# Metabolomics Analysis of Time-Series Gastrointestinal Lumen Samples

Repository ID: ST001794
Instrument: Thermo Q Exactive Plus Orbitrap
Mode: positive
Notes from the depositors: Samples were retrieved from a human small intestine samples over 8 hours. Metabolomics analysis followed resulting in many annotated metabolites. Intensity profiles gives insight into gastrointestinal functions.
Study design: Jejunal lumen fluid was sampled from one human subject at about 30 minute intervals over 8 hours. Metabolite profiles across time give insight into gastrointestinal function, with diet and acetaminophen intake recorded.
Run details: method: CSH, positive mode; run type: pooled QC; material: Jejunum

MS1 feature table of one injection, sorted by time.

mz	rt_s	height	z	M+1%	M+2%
329.1590	27	2.0e5	-	-	-
295.1167	27	1.9e5	-	-	-
271.1168	27	1.9e5	-	-	-
240.1453	27	1.8e5	-	-	-
241.1059	27	1.8e5	-	-	-
208.1321	27	1.8e5	-	-	-
324.2276	27	1.8e5	-	-	-
283.1168	27	1.8e5	-	-	-
494.2960	27	1.8e5	-	-	-
367.1298	27	1.7e5	-	-	-
329.1763	27	1.7e5	-	-	-
351.1354	27	1.6e5	-	-	-
341.1590	27	1.6e5	-	-	-
575.3217	27	1.6e5	-	-	-
156.1026	27	1.6e5	-	-	-
156.1390	27	1.6e5	-	-	-
280.1545	27	1.5e5	-	-	-
210.1109	27	1.3e6	-	-	-
238.1425	27	1.2e6	-	-	-
172.1339	27	1.2e6	-	-	-
170.1183	27	1.1e6	1	13	-
193.1445	27	1.1e6	-	-	-
135.1022	27	9.6e5	-	-	-
188.1289	27	8.9e5	-	-	-
235.1815	27	8.4e5	-	-	-
197.1293	27	8.3e5	-	-	-
263.1403	27	6.4e5	-	-	-
198.1286	27	6.1e5	-	-	-
245.1870	27	5.6e5	-	-	-
308.1871	27	5.0e5	-	-	-
340.2608	27	4.7e5	-	-	-
490.2661	27	4.7e5	-	-	-
279.1716	27	4.5e5	-	-	-
563.3582	27	4.2e5	-	-	-
246.1712	27	4.1e5	-	-	-
579.3540	27	3.6e5	-	-	-
202.1447	27	3.5e5	-	-	-
331.1877	27	3.4e5	-	-	-
239.1190	27	3.2e5	-	-	-
209.1393	27	3.1e5	-	-	-
539.3246	27	3.1e5	-	-	-
577.3371	27	3.0e5	-	-	-
284.2080	27	2.9e5	-	-	-
142.1233	27	2.8e5	-	-	-
217.1920	27	2.7e5	-	-	-
355.1747	27	2.7e5	-	-	-
243.2078	27	2.7e5	-	-	-
238.1662	27	2.7e5	-	-	-
565.3747	27	2.6e5	-	-	-
564.3617	27	2.6e5	-	-	-
210.1710	27	2.6e5	-	-	-
301.1196	27	2.6e5	-	-	-
217.1554	27	2.5e5	-	-	-
318.1829	27	2.5e5	-	-	-
223.1552	27	2.4e5	-	-	-
211.1451	27	2.4e5	-	-	-
561.3625	27	2.3e5	-	-	-
328.2246	27	2.2e5	-	-	-
153.0916	27	2.2e5	-	-	-
169.0866	27	2.2e5	-	-	-
145.0767	27	2.2e5	-	-	-
247.2029	27	1.9e5	-	-	-
218.1397	27	1.8e5	-	-	-
260.1510	27	1.8e5	-	-	-
343.1744	27	1.8e5	-	-	-
260.1870	27	1.7e5	-	-	-
270.1922	27	1.7e5	-	-	-
272.1866	27	1.6e5	-	-	-
264.1586	27	1.5e5	-	-	-
316.2243	27	1.5e5	-	-	-
261.2186	28	8.1e5	-	-	-
233.1870	28	6.0e5	-	-	-
170.1547	28	5.1e5	-	-	-
183.1025	28	4.7e5	-	-	-
292.2131	28	4.0e5	-	-	-
264.1820	28	3.4e5	-	-	-
268.1769	28	3.4e5	-	-	-
238.2025	28	3.2e5	-	-	-
270.2190	28	2.8e5	-	-	-
238.1004	28	2.6e5	-	-	-
207.1391	28	2.3e5	-	-	-
561.3411	28	2.3e5	-	-	-
294.1923	28	2.2e5	-	-	-
290.1976	28	2.1e5	-	-	-
258.1714	28	2.0e5	-	-	-
290.1611	28	1.9e5	-	-	-
274.1662	28	1.9e5	-	-	-
280.1761	28	1.7e5	-	-	-
332.2083	28	1.7e5	-	-	-
434.7821	28	1.6e5	-	-	-
242.1762	28	1.0e6	-	-	-
310.2027	28	7.4e5	-	-	-
468.2836	28	7.0e5	-	-	-
186.1496	28	6.4e5	-	-	-
300.2183	28	4.1e5	-	-	-
274.2026	28	3.8e5	-	-	-
202.1812	28	3.6e5	-	-	-
273.2186	28	3.1e5	-	-	-
358.2718	28	3.0e5	-	-	-
593.3343	28	2.8e5	-	-	-
167.1074	28	2.5e5	-	-	-
305.2449	28	2.4e5	-	-	-
336.2397	28	2.3e5	-	-	-
135.1174	28	2.2e5	-	-	-
225.1494	28	2.1e5	-	-	-
262.1663	28	2.0e5	-	-	-
330.2291	28	1.9e5	-	-	-
243.1601	28	1.7e5	-	-	-
381.1462	28	1.6e5	-	-	-
151.1124	28	1.6e5	-	-	-
499.3224	29	1.1e6	-	-	-
1021.5877	29	1.1e6	1	56	26
383.2922	29	6.1e5	-	-	-
520.3328	29	6.0e5	-	-	-
129.3307	29	5.8e5	-	-	-
467.2839	29	5.7e5	-	-	-
595.3504	29	5.5e5	-	-	-
149.1331	29	5.5e5	-	-	-
236.1688	29	4.5e5	-	-	-
318.1925	29	3.7e5	-	-	-
123.0809	29	3.1e5	-	-	-
288.1818	29	3.0e5	-	-	-
567.3483	29	2.9e5	-	-	-
288.2184	29	2.8e5	-	-	-
211.1341	29	2.7e5	-	-	-
591.3195	29	2.6e5	-	-	-
276.1818	29	2.4e5	-	-	-
120.5715	29	2.1e5	-	-	-
312.2183	29	1.9e5	-	-	-
292.1765	29	1.8e5	-	-	-
156.0775	29	1.7e5	-	-	-
487.3441	29	1.7e5	-	-	-
364.2346	29	1.6e5	-	-	-
360.2396	29	1.6e5	-	-	-
354.2138	29	1.0e6	-	-	-
544.2702	29	6.2e5	1	38	-
478.3028	29	5.3e5	-	-	-
556.3327	29	5.2e5	-	-	-
538.2540	29	4.8e5	-	-	-
1043.5691	29	4.7e5	1	56	-
245.2234	29	3.8e5	-	-	-
584.3456	29	3.5e5	-	-	-
531.3485	29	3.5e5	-	-	-
318.2289	29	2.8e5	-	-	-
214.0748	29	2.7e5	-	-	-
186.2225	29	2.7e5	-	-	-
346.2239	29	2.5e5	-	-	-
1059.5355	29	2.5e5	-	-	-
304.2132	29	2.3e5	-	-	-
332.2446	29	2.0e5	-	-	-
367.2972	29	1.9e5	-	-	-
359.1700	29	1.8e5	-	-	-
376.2346	29	1.7e5	-	-	-
347.1616	30	1.0e6	1	21	-
149.0604	30	7.3e5	-	-	-
333.1458	30	5.7e5	-	-	-
320.2080	30	4.8e5	-	-	-
450.2722	30	4.0e5	-	-	-
125.0740	30	3.8e5	-	-	-
281.1758	30	3.1e5	-	-	-
158.1909	30	2.9e5	-	-	-
437.3005	30	2.8e5	-	-	-
125.0769	30	2.5e5	-	-	-
211.0974	30	2.2e5	-	-	-
272.1507	30	1.9e5	-	-	-
348.2400	30	1.7e5	-	-	-
147.1173	30	1.6e5	-	-	-
345.3127	30	1.1e6	-	-	-
331.2968	30	1.0e6	-	-	-
214.1024	30	7.8e5	-	-	-
227.1649	30	7.7e5	-	-	-
173.1332	30	6.8e5	-	-	-
495.3810	30	6.3e5	-	-	-
311.1479	30	6.1e5	-	-	-
338.2337	30	5.5e5	-	-	-
309.2285	30	4.6e5	-	-	-
317.2811	30	4.5e5	-	-	-
603.4060	30	4.3e5	-	-	-
252.2181	30	4.0e5	-	-	-
362.2190	30	3.2e5	-	-	-
481.3298	30	2.1e5	-	-	-
487.3761	30	1.1e6	-	-	-
315.1351	30	1.1e6	1	17	-
558.3482	30	1.1e6	1	37	-
288.2294	30	1.1e6	-	-	-
987.5991	30	9.5e5	-	-	-
540.3373	30	9.3e5	-	-	-
522.3262	30	9.1e5	-	-	-
224.1865	30	9.0e5	-	-	-
209.1545	30	8.1e5	-	-	-
245.1758	30	7.3e5	-	-	-
138.1282	30	7.1e5	-	-	-
504.3164	30	6.4e5	-	-	-
282.1477	30	6.4e5	-	-	-
356.2445	30	6.3e5	-	-	-
402.2867	30	5.7e5	-	-	-
420.2973	30	5.3e5	-	-	-
411.3233	30	5.3e5	-	-	-
214.1486	30	5.1e5	-	-	-
124.1126	30	5.1e5	-	-	-
